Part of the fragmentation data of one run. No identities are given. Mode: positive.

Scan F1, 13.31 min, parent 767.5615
[167.0962,59]
[195.1312,67]
[201.1551,59]
[221.1436,42]
[233.0821,44]
[235.1631,109]
[243.2001,45]
[247.1628,45]
[249.1756,43]
[261.1731,80]
[319.2538,43]
[321.2405,42]
[322.2603,45]
[339.2561,128]
[340.2584,66]
[355.2343,45]
[355.2655,51]
[357.2675,1000]
[358.2744,334]
[375.2917,52]
[765.5104,82]

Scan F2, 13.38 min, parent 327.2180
[109.1002,164]
[126.9703,103]
[131.0794,95]
[137.9605,104]
[139.0506,115]
[148.0783,110]
[165.1098,110]
[165.1591,146]
[177.0077,100]
[197.0876,110]
[202.9884,104]
[211.8770,109]
[218.8984,96]
[222.8570,110]
[233.8963,170]
[253.8982,141]
[256.2520,216]
[272.1513,122]
[284.2846,110]
[285.2816,184]
[288.9629,96]
[327.2173,1000]

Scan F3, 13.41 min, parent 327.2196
[91.0515,109]
[103.0717,116]
[105.0301,157]
[115.9606,132]
[128.1017,147]
[130.1186,122]
[131.1045,124]
[192.8743,122]
[198.1186,135]
[200.1016,118]
[207.1144,193]
[215.8770,116]
[228.8925,114]
[235.8878,116]
[245.8885,111]
[271.1652,114]
[280.9771,124]
[283.1871,114]
[284.2787,265]
[285.2629,179]
[285.2781,120]
[327.2169,1000]

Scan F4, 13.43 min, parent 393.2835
[56.9477,54]
[83.9449,51]
[98.9650,54]
[115.9584,58]
[133.0186,51]
[149.0184,1000]
[150.0180,71]
[155.0793,51]
[158.0839,56]
[158.9598,52]
[158.9909,89]
[165.1182,66]
[167.0294,77]
[167.9861,51]
[169.0647,55]
[213.0403,85]
[303.0067,55]
[312.1503,63]
[331.2252,56]
[378.1043,53]
[391.2010,58]
[393.2843,208]

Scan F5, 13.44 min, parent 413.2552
[135.0690,103]
[145.0941,107]
[155.0100,103]
[156.0313,112]
[165.1080,110]
[170.9982,146]
[171.0347,107]
[175.0640,113]
[189.0104,279]
[190.0140,188]
[215.9557,127]
[301.1304,710]
[302.1335,203]
[343.2102,118]
[359.2479,127]
[365.2594,108]
[377.0498,113]
[390.1889,103]
[410.3617,113]
[410.4709,122]
[411.3342,195]
[413.2524,1000]

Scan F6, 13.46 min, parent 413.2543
[108.0832,87]
[109.0981,76]
[163.1092,75]
[171.0001,76]
[189.0092,236]
[190.0114,81]
[201.1491,69]
[212.1462,77]
[241.0631,69]
[248.1384,82]
[256.8779,70]
[275.1568,98]
[297.0974,94]
[301.1321,828]
[302.1378,123]
[343.2379,81]
[348.1495,71]
[350.1329,72]
[351.3167,81]
[385.2148,79]
[410.4501,115]
[413.2518,1000]

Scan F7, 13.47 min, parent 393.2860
[149.0190,1000]
[150.0227,102]
[151.0179,54]
[167.0315,73]
[167.9851,45]
[170.9879,57]
[349.2212,48]
[391.2047,44]
[391.3405,41]
[393.2853,155]

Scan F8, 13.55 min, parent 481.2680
[148.1143,86]
[177.0920,80]
[186.0967,80]
[197.0285,86]
[210.0490,84]
[249.1501,85]
[264.2083,78]
[274.0822,89]
[285.0963,81]
[319.2591,81]
[324.3188,82]
[326.9228,77]
[327.1493,96]
[341.2733,82]
[353.3192,84]
[362.1919,89]
[413.2612,81]
[422.3576,103]
[437.1133,89]
[461.4153,82]
[479.4176,109]
[481.2703,1000]

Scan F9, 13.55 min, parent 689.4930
[229.0953,103]
[275.0077,91]
[318.2052,92]
[342.2029,108]
[343.1891,92]
[357.2006,106]
[357.2870,102]
[399.1321,102]
[446.7827,94]
[447.2611,102]
[475.7749,95]
[504.3071,111]
[521.2215,91]
[547.8557,114]
[625.4012,100]
[631.1458,98]
[631.3356,117]
[686.7906,120]
[687.4076,127]
[687.6119,181]
[687.7844,120]
[689.4922,1000]

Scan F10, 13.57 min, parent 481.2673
[138.9801,127]
[141.0003,125]
[145.0102,125]
[181.0206,123]
[184.8840,123]
[202.0306,125]
[203.1043,131]
[210.1270,139]
[218.0461,139]
[222.7439,123]
[227.1741,151]
[281.1933,121]
[301.0302,125]
[329.2310,121]
[341.0900,129]
[343.2168,167]
[370.9987,127]
[395.2226,123]
[437.3423,143]
[461.4217,145]
[479.2003,157]
[481.2707,1000]

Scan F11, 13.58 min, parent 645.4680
[126.0446,50]
[146.0893,57]
[161.1272,47]
[166.0900,73]
[184.8813,57]
[215.1296,57]
[252.2610,49]
[254.0563,83]
[264.2571,67]
[279.0143,49]
[286.0438,59]
[302.8680,57]
[338.0645,58]
[351.2349,79]
[362.4419,61]
[380.3180,64]
[545.4164,53]
[565.1775,48]
[605.2507,56]
[643.4227,83]
[643.8284,52]
[645.4712,1000]

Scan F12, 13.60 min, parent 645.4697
[168.1171,89]
[175.1207,94]
[185.8716,102]
[187.0974,117]
[189.9916,85]
[201.1541,95]
[238.2038,106]
[264.0209,86]
[337.2714,92]
[349.2917,129]
[358.9871,85]
[359.2885,106]
[363.1911,92]
[414.7817,89]
[437.0092,100]
[487.2984,95]
[489.2926,91]
[497.3364,89]
[643.4315,167]
[643.4771,97]
[643.4865,164]
[645.4714,1000]

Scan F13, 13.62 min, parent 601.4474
[95.0470,46]
[136.1059,47]
[167.0804,55]
[187.0580,46]
[215.0189,48]
[221.1212,53]
[227.0843,46]
[243.8886,48]
[269.0643,49]
[269.9976,46]
[284.8081,46]
[288.9761,52]
[322.6889,56]
[371.1673,57]
[407.1545,44]
[432.2320,44]
[469.1951,44]
[490.2611,51]
[598.4174,47]
[599.4021,76]
[599.6451,60]
[601.4462,1000]

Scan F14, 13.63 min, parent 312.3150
[85.8790,107]
[102.0826,125]
[116.1061,93]
[124.9868,93]
[130.1161,91]
[133.0689,93]
[152.0666,103]
[155.0742,93]
[166.8184,89]
[171.1125,109]
[186.8895,96]
[192.0166,121]
[201.8428,130]
[211.0674,93]
[267.0725,94]
[275.1827,94]
[285.0027,142]
[285.7582,94]
[296.1874,110]
[310.2566,98]
[310.3058,183]
[312.3163,1000]

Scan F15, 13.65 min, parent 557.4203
[174.0240,36]
[181.0581,36]
[189.0014,43]
[247.0777,44]
[268.7905,34]
[293.0724,39]
[302.8646,36]
[305.1937,35]
[324.1904,33]
[328.8922,31]
[333.1777,36]
[347.9896,32]
[373.7414,31]
[399.7007,32]
[435.9468,33]
[457.1404,33]
[497.2575,38]
[501.3660,36]
[524.9455,31]
[535.1459,34]
[555.3712,50]
[557.4206,1000]

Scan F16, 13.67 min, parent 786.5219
[137.0932,107]
[166.0978,104]
[175.1280,131]
[184.1012,104]
[186.8814,95]
[190.1235,95]
[204.0771,105]
[227.0544,96]
[235.1432,99]
[269.8082,96]
[284.8014,152]
[311.2868,96]
[349.1957,104]
[403.1974,95]
[445.2426,96]
[456.2229,98]
[505.3272,126]
[561.2953,95]
[621.3969,205]
[679.5038,98]
[784.9158,134]
[786.5206,1000]

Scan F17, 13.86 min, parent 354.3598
[85.0352,45]
[95.0892,41]
[102.0889,41]
[112.0824,36]
[113.0525,55]
[118.0823,47]
[131.0833,43]
[144.1292,41]
[145.1294,48]
[158.1458,58]
[170.1071,42]
[186.1835,37]
[214.2056,41]
[219.1827,51]
[228.2320,45]
[252.2147,41]
[284.2838,845]
[285.2845,127]
[291.7897,37]
[297.0797,37]
[323.6739,42]
[354.3596,1000]

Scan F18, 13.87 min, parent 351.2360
[102.0865,131]
[108.0537,138]
[109.0975,136]
[123.0781,150]
[135.1054,133]
[136.1146,129]
[137.0228,144]
[163.1388,176]
[172.1692,125]
[180.8702,138]
[217.1745,146]
[233.1136,127]
[270.2023,125]
[273.1017,150]
[283.1756,144]
[284.2839,1000]
[291.2196,133]
[293.1906,129]
[298.2938,127]
[316.2324,136]
[349.1705,165]
[349.2937,150]

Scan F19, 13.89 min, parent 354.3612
[82.0847,68]
[93.0708,56]
[102.0877,56]
[107.0787,52]
[116.1046,59]
[121.0929,103]
[126.0510,56]
[143.9872,60]
[148.9886,55]
[161.9808,53]
[190.1038,53]
[193.0531,70]
[214.2047,51]
[224.2440,49]
[235.0786,54]
[256.2630,53]
[275.2018,66]
[284.2856,502]
[285.2870,131]
[286.2758,56]
[325.0275,63]
[354.3598,1000]

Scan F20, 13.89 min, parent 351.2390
[91.1271,312]
[108.0724,259]
[119.0477,254]
[148.9838,293]
[149.1342,254]
[155.1208,239]
[158.9643,283]
[159.0771,244]
[179.1306,307]
[180.1334,273]
[199.1096,254]
[207.0833,288]
[214.2120,283]
[229.0559,400]
[284.0330,278]
[284.2849,1000]
[284.3422,278]
[285.2838,254]
[301.0711,263]
[307.0988,288]
[332.2015,268]
[349.1698,829]

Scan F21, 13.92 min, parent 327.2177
[121.0599,100]
[151.1067,92]
[158.1481,92]
[158.9566,120]
[165.1072,94]
[194.8566,97]
[198.0953,102]
[212.8729,102]
[215.8174,104]
[221.8599,94]
[233.8960,117]
[234.8985,99]
[235.8887,99]
[238.8742,114]
[263.8878,127]
[264.8995,142]
[271.1671,97]
[279.8905,94]
[284.2817,100]
[303.2752,117]
[325.2054,96]
[327.2155,1000]

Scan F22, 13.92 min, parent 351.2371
[109.1079,338]
[123.0671,344]
[139.0312,458]
[143.0750,382]
[153.0702,350]
[154.0333,338]
[173.1198,420]
[179.1368,420]
[183.0662,350]
[214.1067,350]
[217.0778,350]
[247.1517,433]
[252.0096,363]
[255.2003,388]
[257.1537,369]
[265.0677,344]
[284.2810,1000]
[285.0620,338]
[303.2025,382]
[304.2174,395]
[305.1299,338]
[349.1692,630]

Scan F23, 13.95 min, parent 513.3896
[181.1319,111]
[187.9306,163]
[214.9767,105]
[233.1161,98]
[256.2742,96]
[283.2499,113]
[286.1699,107]
[303.1257,107]
[318.9025,131]
[344.2118,124]
[345.1639,96]
[379.0802,111]
[386.3049,113]
[401.2714,107]
[426.7778,169]
[455.3119,96]
[465.3295,99]
[475.1657,113]
[489.4267,109]
[498.2740,114]
[511.3418,101]
[513.3936,1000]

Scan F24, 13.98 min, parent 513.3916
[116.9809,121]
[142.0470,114]
[166.0865,124]
[184.9706,90]
[189.0385,136]
[192.1008,90]
[213.0053,119]
[217.0978,102]
[223.0512,90]
[254.2766,103]
[257.2552,93]
[264.2781,107]
[275.2635,98]
[277.0042,95]
[299.7299,102]
[320.9361,100]
[329.2326,110]
[343.2107,157]
[377.1129,105]
[490.7952,88]
[497.5470,95]
[513.3900,1000]

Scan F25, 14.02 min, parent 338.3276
[105.0660,108]
[107.0722,84]
[111.0806,93]
[127.0971,120]
[133.0979,110]
[143.0009,94]
[149.1288,113]
[152.0608,86]
[155.0064,91]
[191.0553,120]
[194.9322,93]
[203.9737,99]
[221.1465,91]
[226.0925,105]
[234.7518,96]
[244.0672,96]
[254.8411,110]
[255.2347,129]
[256.2538,172]
[294.1469,130]
[303.2191,91]
[338.3276,1000]

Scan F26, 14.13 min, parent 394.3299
[134.0906,199]
[135.0945,23]
[322.2350,32]
[323.2451,37]
[324.2515,22]
[394.3299,1000]

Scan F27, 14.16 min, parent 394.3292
[106.0608,10]
[134.0904,188]
[135.0920,15]
[322.2381,25]
[323.2438,46]
[324.2526,8]
[394.3293,1000]

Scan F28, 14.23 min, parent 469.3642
[141.0055,108]
[152.0964,91]
[164.8987,91]
[167.0960,87]
[185.8748,106]
[187.0120,96]
[187.0636,104]
[188.0954,104]
[199.9497,108]
[265.1396,120]
[284.7941,103]
[299.1772,92]
[301.2057,99]
[302.1897,91]
[329.1556,120]
[339.0803,89]
[362.4408,94]
[367.9906,94]
[378.3965,94]
[385.1152,111]
[433.2018,96]
[469.3673,1000]

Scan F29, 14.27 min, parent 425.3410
[140.9681,130]
[141.0413,117]
[141.1145,123]
[143.9502,130]
[144.8340,129]
[146.9997,117]
[155.0042,117]
[158.9880,106]
[167.0323,169]
[185.0046,117]
[215.1914,114]
[233.0695,110]
[265.1500,127]
[287.1175,119]
[333.3119,110]
[344.8300,112]
[349.1918,121]
[369.2128,106]
[422.4315,129]
[423.2923,143]
[423.6907,108]
[425.3410,1000]

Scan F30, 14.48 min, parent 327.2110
[95.0763,111]
[98.9604,155]
[134.9926,108]
[153.1320,97]
[158.9568,100]
[194.8605,108]
[196.8411,137]
[202.8571,133]
[204.8835,100]
[212.1478,108]
[213.1101,115]
[220.8604,115]
[228.8779,199]
[231.8344,99]
[231.8889,100]
[234.1189,111]
[237.1365,104]
[244.8785,219]
[247.8674,109]
[262.8905,109]
[325.1908,126]
[327.2144,1000]

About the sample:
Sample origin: Homo sapiens
Acquired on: maXis
Study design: MS/MS data were collected from human stool samples in a time course study.
Material: stool
Method: maXis instrument, MS/MS
Title: Human Stool Study from Human Stool
Keywords: Human, Time Course, Stool
Accession: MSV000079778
